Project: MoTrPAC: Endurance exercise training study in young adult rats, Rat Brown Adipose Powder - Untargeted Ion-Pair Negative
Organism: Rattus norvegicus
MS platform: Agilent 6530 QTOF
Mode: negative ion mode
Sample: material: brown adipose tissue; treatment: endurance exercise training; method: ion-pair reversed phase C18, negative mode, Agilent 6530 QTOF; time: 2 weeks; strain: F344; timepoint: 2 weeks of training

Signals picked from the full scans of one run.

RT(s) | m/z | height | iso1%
513 | 100.936 | 2.4e3 | -
514 | 300.107 | 8.5e3 | 14
514 | 361.075 | 8.0e3 | -
514 | 793.045 | 7.6e3 | -
514 | 1059.157 | 6.2e3 | 79
514 | 507.020 | 5.4e3 | -
514 | 96.970 | 5.0e3 | -
514 | 61.697 | 4.4e3 | -
514 | 146.083 | 4.3e3 | -
514 | 59.853 | 4.2e3 | -
514 | 896.618 | 3.7e3 | 83
514 | 61.616 | 3.6e3 | -
514 | 459.197 | 3.4e3 | -
514 | 663.135 | 3.3e3 | -
514 | 88.041 | 3.2e3 | -
514 | 1160.140 | 3.2e3 | -
514 | 80.506 | 3.0e3 | -
514 | 1098.100 | 2.9e3 | 56
514 | 61.009 | 2.8e3 | -
514 | 316.074 | 2.8e3 | -
514 | 102.173 | 2.6e3 | -
514 | 102.303 | 2.5e3 | -
514 | 124.457 | 2.5e3 | -
514 | 61.538 | 2.4e3 | -
514 | 91.699 | 2.4e3 | -
515 | 325.108 | 1.0e4 | 17
515 | 368.038 | 8.9e3 | -
515 | 443.987 | 5.4e3 | -
515 | 709.122 | 4.6e3 | -
515 | 1073.657 | 4.5e3 | -
515 | 1140.108 | 4.3e3 | 47
515 | 888.634 | 4.2e3 | 80
515 | 63.455 | 4.1e3 | -
515 | 433.038 | 3.8e3 | -
515 | 670.093 | 3.6e3 | -
515 | 899.625 | 3.5e3 | 55
515 | 672.126 | 2.9e3 | -
515 | 63.293 | 2.7e3 | -
515 | 1081.640 | 2.7e3 | -
516 | 794.060 | 9.0e3 | 38
516 | 1096.102 | 5.3e3 | -
517 | 513.037 | 7.9e3 | -
517 | 510.061 | 7.1e3 | 23
517 | 722.194 | 6.3e3 | 37
517 | 1163.104 | 5.6e3 | 39
517 | 813.074 | 4.7e3 | 44
517 | 731.076 | 4.4e3 | 32
517 | 1100.116 | 4.0e3 | 44
517 | 816.044 | 3.2e3 | -
517 | 453.016 | 3.0e3 | -
517 | 815.027 | 3.0e3 | -
517 | 505.048 | 2.8e3 | -
517 | 463.993 | 2.6e3 | -
518 | 438.127 | 1.1e4 | 20
518 | 526.028 | 4.6e3 | -
518 | 1169.123 | 4.6e3 | 42
518 | 375.132 | 3.6e3 | -
518 | 1011.313 | 3.3e3 | 46
518 | 255.089 | 2.7e3 | -
519 | 410.046 | 1.3e4 | -
519 | 516.011 | 1.2e4 | 15
519 | 678.157 | 4.3e3 | 22
519 | 885.056 | 4.2e3 | 27
519 | 879.039 | 3.2e3 | 30
519 | 532.044 | 2.5e3 | -
520 | 394.090 | 1.3e4 | 15
520 | 411.041 | 4.4e3 | -
520 | 130.944 | 4.0e3 | -
520 | 391.116 | 3.3e3 | -
520 | 331.094 | 3.2e3 | -
520 | 546.065 | 3.1e3 | -
520 | 529.003 | 2.9e3 | -
520 | 116.929 | 2.8e3 | -
521 | 855.225 | 9.0e3 | 41
521 | 594.973 | 2.6e3 | -
521 | 420.145 | 2.4e3 | -
522 | 600.988 | 4.9e3 | -
522 | 685.966 | 3.1e3 | -
523 | 217.003 | 8.1e3 | -
523 | 161.914 | 4.4e3 | -
524 | 383.984 | 2.4e3 | -
527 | 869.213 | 4.9e3 | 39
527 | 234.976 | 2.6e3 | -
528 | 141.017 | 4.8e3 | -
529 | 330.060 | 3.9e3 | -
529 | 280.159 | 3.2e3 | 25
530 | 219.978 | 5.3e3 | -
531 | 381.009 | 2.7e3 | -
531 | 222.952 | 2.7e3 | -
532 | 143.991 | 4.3e3 | -
532 | 390.135 | 2.6e3 | -
533 | 299.006 | 3.8e3 | -
533 | 476.094 | 2.7e3 | 20
533 | 326.193 | 2.6e3 | -
534 | 301.981 | 2.9e3 | -
535 | 444.121 | 4.9e3 | 20
536 | 225.926 | 5.4e3 | -
538 | 245.034 | 2.8e3 | -
540 | 328.045 | 1.3e4 | -
540 | 582.190 | 6.3e3 | -
540 | 413.023 | 3.4e3 | -
543 | 940.200 | 5.5e3 | 31
544 | 711.069 | 1.3e4 | -
544 | 306.075 | 3.4e3 | -
544 | 1091.256 | 3.1e3 | -
544 | 671.074 | 2.4e3 | -
545 | 667.065 | 7.5e3 | 30
545 | 305.069 | 7.1e3 | -
545 | 1051.946 | 3.6e3 | -
545 | 482.101 | 2.7e3 | -
545 | 713.071 | 2.7e3 | -
545 | 928.715 | 2.4e3 | 57
546 | 651.095 | 2.9e3 | 47
547 | 1194.786 | 4.3e3 | 118
548 | 1166.274 | 1.2e4 | 61
548 | 395.088 | 9.7e3 | 16
548 | 980.188 | 5.8e3 | 47
548 | 1007.239 | 4.2e3 | 37
548 | 740.086 | 2.9e3 | -
549 | 576.105 | 8.0e3 | 29
549 | 1188.257 | 6.8e3 | 45
549 | 734.066 | 2.9e3 | -
550 | 485.102 | 1.3e4 | 23
550 | 146.966 | 1.2e4 | -
550 | 214.987 | 3.9e3 | -
550 | 625.160 | 3.4e3 | -
550 | 1038.021 | 3.1e3 | -
550 | 342.006 | 2.9e3 | -
550 | 201.997 | 2.8e3 | -
551 | 338.067 | 5.8e3 | -
551 | 765.160 | 5.2e3 | -
552 | 1034.219 | 6.5e3 | -
552 | 350.038 | 6.3e3 | -
553 | 557.092 | 9.4e3 | -
553 | 309.953 | 4.9e3 | -
553 | 1043.694 | 4.1e3 | 70
553 | 218.968 | 2.8e3 | -
553 | 354.061 | 2.7e3 | -
554 | 341.085 | 6.2e3 | -
554 | 120.981 | 5.3e3 | -
554 | 304.062 | 4.6e3 | 21
554 | 854.629 | 4.3e3 | -
555 | 403.054 | 1.3e4 | 14
555 | 1036.162 | 1.1e4 | 31
555 | 854.127 | 9.0e3 | 22
555 | 1092.120 | 7.8e3 | 35
555 | 536.068 | 7.8e3 | 17
555 | 1195.197 | 5.7e3 | -
555 | 564.064 | 5.5e3 | -
555 | 768.127 | 5.5e3 | -
555 | 923.102 | 5.5e3 | 29
555 | 519.041 | 4.6e3 | -
555 | 939.652 | 4.2e3 | -
555 | 1045.169 | 4.2e3 | 83
555 | 308.003 | 3.9e3 | -
555 | 1150.691 | 3.5e3 | -
555 | 938.177 | 3.2e3 | 71
555 | 1073.148 | 2.9e3 | -
555 | 730.076 | 2.9e3 | -
555 | 1195.530 | 2.7e3 | -
555 | 1124.852 | 2.5e3 | -
555 | 883.114 | 2.5e3 | -
555 | 1185.240 | 2.4e3 | -
556 | 1171.183 | 1.3e4 | 28
556 | 629.134 | 1.2e4 | 24
556 | 1181.671 | 7.5e3 | 74
556 | 311.977 | 7.2e3 | 19
556 | 970.636 | 5.8e3 | 60
556 | 1076.656 | 4.7e3 | -
556 | 198.918 | 3.1e3 | -
556 | 865.618 | 2.9e3 | -
556 | 1189.656 | 2.9e3 | -
557 | 881.084 | 8.6e3 | 24
557 | 523.012 | 6.1e3 | -
557 | 232.011 | 4.3e3 | -
557 | 459.014 | 3.6e3 | -
557 | 1114.107 | 3.5e3 | -
557 | 981.627 | 3.2e3 | -
557 | 1087.146 | 3.0e3 | 38
557 | 979.160 | 2.9e3 | -
557 | 1192.663 | 2.5e3 | -
558 | 676.064 | 9.0e3 | 25
558 | 163.937 | 6.2e3 | -
558 | 670.049 | 6.1e3 | 19
558 | 1120.116 | 5.5e3 | 31
558 | 295.006 | 5.2e3 | -
558 | 903.067 | 3.5e3 | -
558 | 506.041 | 3.4e3 | -
558 | 1044.693 | 3.1e3 | -
558 | 1150.214 | 2.9e3 | -
558 | 865.313 | 2.7e3 | 50
559 | 909.081 | 4.6e3 | -
559 | 528.024 | 4.5e3 | -
559 | 181.947 | 3.8e3 | -
559 | 761.043 | 3.0e3 | -
559 | 1037.214 | 2.9e3 | -
559 | 404.149 | 2.9e3 | -
560 | 322.045 | 5.7e3 | -
560 | 347.057 | 2.6e3 | -
560 | 1080.175 | 2.5e3 | -
561 | 815.106 | 1.1e4 | 27
561 | 635.122 | 7.3e3 | 34
561 | 837.087 | 7.1e3 | 35
561 | 1048.123 | 4.7e3 | -
561 | 1009.099 | 4.1e3 | 37
561 | 987.120 | 3.4e3 | -
561 | 1026.141 | 3.3e3 | -
562 | 626.051 | 4.6e3 | 22
562 | 689.049 | 4.5e3 | 27
562 | 820.047 | 4.4e3 | -
563 | 133.014 | 9.0e3 | -
563 | 622.068 | 6.8e3 | 28
563 | 1170.123 | 6.0e3 | 44
563 | 1153.083 | 5.2e3 | 47
563 | 672.008 | 5.0e3 | -
563 | 1179.194 | 4.9e3 | 55
563 | 1192.105 | 2.6e3 | 59
563 | 1028.144 | 2.6e3 | 32
564 | 1131.101 | 1.3e4 | 43
564 | 861.074 | 6.0e3 | -
564 | 289.018 | 3.9e3 | -
564 | 1050.126 | 3.0e3 | 44
565 | 817.110 | 3.5e3 | 48
565 | 650.030 | 3.3e3 | -
566 | 706.000 | 4.6e3 | -
566 | 704.041 | 4.5e3 | 26
566 | 953.136 | 3.8e3 | 68
566 | 644.028 | 3.6e3 | 33
566 | 1010.077 | 3.5e3 | 38
567 | 691.051 | 1.1e4 | 21
567 | 707.015 | 8.3e3 | 23
567 | 798.011 | 4.8e3 | 27
567 | 710.059 | 3.3e3 | 49
567 | 726.030 | 2.8e3 | 33
567 | 839.288 | 2.4e3 | 42
568 | 1142.118 | 6.4e3 | 40
568 | 1164.101 | 3.2e3 | 40
568 | 975.117 | 3.1e3 | 37
568 | 791.994 | 2.4e3 | 31
569 | 386.033 | 7.8e3 | 27
569 | 803.104 | 5.2e3 | 35
569 | 614.129 | 4.0e3 | 32
569 | 825.086 | 3.9e3 | -
570 | 259.018 | 1.1e4 | -
570 | 273.966 | 4.5e3 | -
570 | 371.071 | 4.2e3 | -
570 | 524.112 | 3.2e3 | 36
570 | 365.978 | 2.7e3 | -
570 | 620.015 | 2.4e3 | -
571 | 782.145 | 4.2e3 | 31
571 | 663.087 | 2.8e3 | 67
571 | 363.035 | 2.8e3 | -
572 | 698.123 | 7.6e3 | 33
572 | 281.000 | 2.9e3 | -
572 | 431.033 | 2.4e3 | -
573 | 686.123 | 3.0e3 | -
574 | 673.052 | 9.9e3 | 26
574 | 695.034 | 4.4e3 | 24
574 | 610.058 | 4.2e3 | 35
574 | 326.193 | 3.4e3 | -
574 | 141.017 | 2.5e3 | -
574 | 821.092 | 2.4e3 | -
575 | 467.091 | 1.1e4 | 31
575 | 225.927 | 3.0e3 | -
575 | 161.914 | 2.6e3 | -
576 | 703.061 | 4.2e3 | -
576 | 640.067 | 3.5e3 | -
578 | 749.190 | 6.6e3 | 31
578 | 402.010 | 3.2e3 | -
579 | 404.149 | 8.1e3 | 21
579 | 576.075 | 2.8e3 | -
580 | 1161.100 | 1.3e4 | 42
580 | 750.001 | 6.5e3 | 20
580 | 659.008 | 5.8e3 | 27
580 | 791.082 | 4.8e3 | 20
580 | 1183.081 | 4.4e3 | 40
580 | 905.129 | 3.9e3 | 36
580 | 834.980 | 3.3e3 | 19
580 | 662.051 | 2.9e3 | -
580 | 1177.067 | 2.8e3 | 38
580 | 656.032 | 2.7e3 | -
580 | 709.032 | 2.4e3 | 29
581 | 687.051 | 1.3e4 | 22
581 | 217.003 | 4.3e3 | -
581 | 382.100 | 4.3e3 | -
581 | 1155.086 | 3.0e3 | -
581 | 832.032 | 2.7e3 | -
582 | 590.091 | 1.3e4 | 29
582 | 788.068 | 1.0e4 | 36
582 | 810.051 | 4.8e3 | 49
582 | 207.015 | 4.4e3 | -
582 | 135.030 | 4.3e3 | -
582 | 228.997 | 3.9e3 | -
583 | 245.022 | 5.6e3 | -
583 | 1045.052 | 5.0e3 | -
583 | 115.004 | 4.3e3 | -
583 | 1108.097 | 3.4e3 | -
583 | 672.021 | 3.2e3 | -
583 | 548.977 | 3.1e3 | -
584 | 160.044 | 1.2e4 | 20
584 | 526.995 | 1.0e4 | -
584 | 885.041 | 7.8e3 | 31
584 | 962.066 | 5.9e3 | 27
584 | 463.999 | 5.6e3 | -
584 | 907.023 | 4.2e3 | 33
584 | 678.097 | 4.1e3 | 34
584 | 242.047 | 3.8e3 | -
585 | 846.020 | 5.7e3 | 33
585 | 487.973 | 5.6e3 | -
585 | 868.002 | 3.2e3 | -
585 | 424.977 | 3.1e3 | -
586 | 184.986 | 5.5e3 | -
586 | 393.007 | 3.2e3 | -
586 | 375.226 | 2.5e3 | -
587 | 1185.091 | 6.8e3 | 35
587 | 59.015 | 6.7e3 | -
587 | 543.083 | 5.7e3 | -
587 | 928.060 | 5.1e3 | 39
587 | 381.988 | 4.7e3 | -
587 | 369.277 | 4.6e3 | 27
587 | 137.038 | 4.2e3 | -
587 | 1146.068 | 3.9e3 | 43
587 | 953.104 | 3.5e3 | -
587 | 849.027 | 3.4e3 | -
588 | 457.015 | 6.4e3 | 39
588 | 379.071 | 6.1e3 | -
588 | 195.993 | 5.0e3 | -
588 | 554.090 | 4.4e3 | -
588 | 1100.165 | 4.3e3 | 52
588 | 124.008 | 3.9e3 | -
588 | 282.953 | 2.9e3 | -
588 | 715.184 | 2.4e3 | -
589 | 477.039 | 3.8e3 | 19
589 | 539.985 | 3.8e3 | -
589 | 709.113 | 2.4e3 | 35
590 | 1057.953 | 1.0e4 | -
590 | 216.910 | 5.6e3 | -
590 | 575.008 | 4.5e3 | 18
590 | 336.859 | 3.6e3 | -
590 | 456.809 | 2.5e3 | -
591 | 1001.985 | 6.1e3 | 30
591 | 860.054 | 3.0e3 | -
592 | 904.017 | 8.3e3 | 32
592 | 1022.215 | 3.1e3 | 49
593 | 194.928 | 1.2e4 | -
593 | 806.050 | 6.7e3 | 27
593 | 760.071 | 4.0e3 | 34
593 | 800.036 | 3.4e3 | 29
593 | 1107.144 | 2.8e3 | 46
593 | 1011.181 | 2.4e3 | 56
593 | 696.144 | 1.1e4 | 35
593 | 662.102 | 8.6e3 | 34
593 | 749.095 | 3.1e3 | 27
593 | 1124.067 | 3.1e3 | -
594 | 338.989 | 1.3e4 | 8
594 | 1004.113 | 1.3e4 | 32
594 | 771.076 | 8.0e3 | 32
594 | 1026.096 | 6.7e3 | 23
594 | 540.054 | 4.9e3 | 22
594 | 725.097 | 4.2e3 | 35
594 | 1189.114 | 3.9e3 | 57
594 | 1169.097 | 2.9e3 | 37
595 | 766.021 | 1.3e4 | 19
595 | 523.990 | 1.1e4 | 17
595 | 1135.110 | 9.7e3 | 43
595 | 1089.131 | 4.6e3 | 32
595 | 545.973 | 4.3e3 | -
595 | 441.040 | 3.5e3 | -
596 | 1021.092 | 8.8e3 | 33
596 | 657.057 | 8.2e3 | 27
596 | 594.062 | 5.6e3 | 34
596 | 787.999 | 4.2e3 | 33
596 | 1129.098 | 4.1e3 | 40
596 | 1157.094 | 2.5e3 | 55
597 | 532.982 | 1.2e4 | 13
597 | 897.015 | 9.0e3 | 27
597 | 530.007 | 4.1e3 | 22
597 | 918.997 | 3.4e3 | 31
597 | 526.967 | 3.0e3 | -
597 | 1043.073 | 2.9e3 | 40
597 | 891.009 | 2.6e3 | 47
598 | 780.034 | 5.2e3 | 23
598 | 617.960 | 4.1e3 | -
598 | 339.079 | 2.6e3 | -
599 | 353.004 | 7.8e3 | -
599 | 376.118 | 6.5e3 | 16
600 | 640.031 | 7.0e3 | 23
600 | 662.013 | 5.3e3 | 18
601 | 405.029 | 6.0e3 | -
601 | 297.979 | 4.2e3 | -
601 | 213.002 | 3.7e3 | -
602 | 275.997 | 6.5e3 | -
602 | 405.072 | 4.3e3 | -
602 | 298.069 | 4.3e3 | -
602 | 435.958 | 3.8e3 | -
603 | 1089.184 | 7.3e3 | 50
603 | 805.144 | 5.8e3 | 53
604 | 389.078 | 4.8e3 | -
604 | 1111.167 | 4.5e3 | 54
604 | 604.106 | 4.3e3 | 35
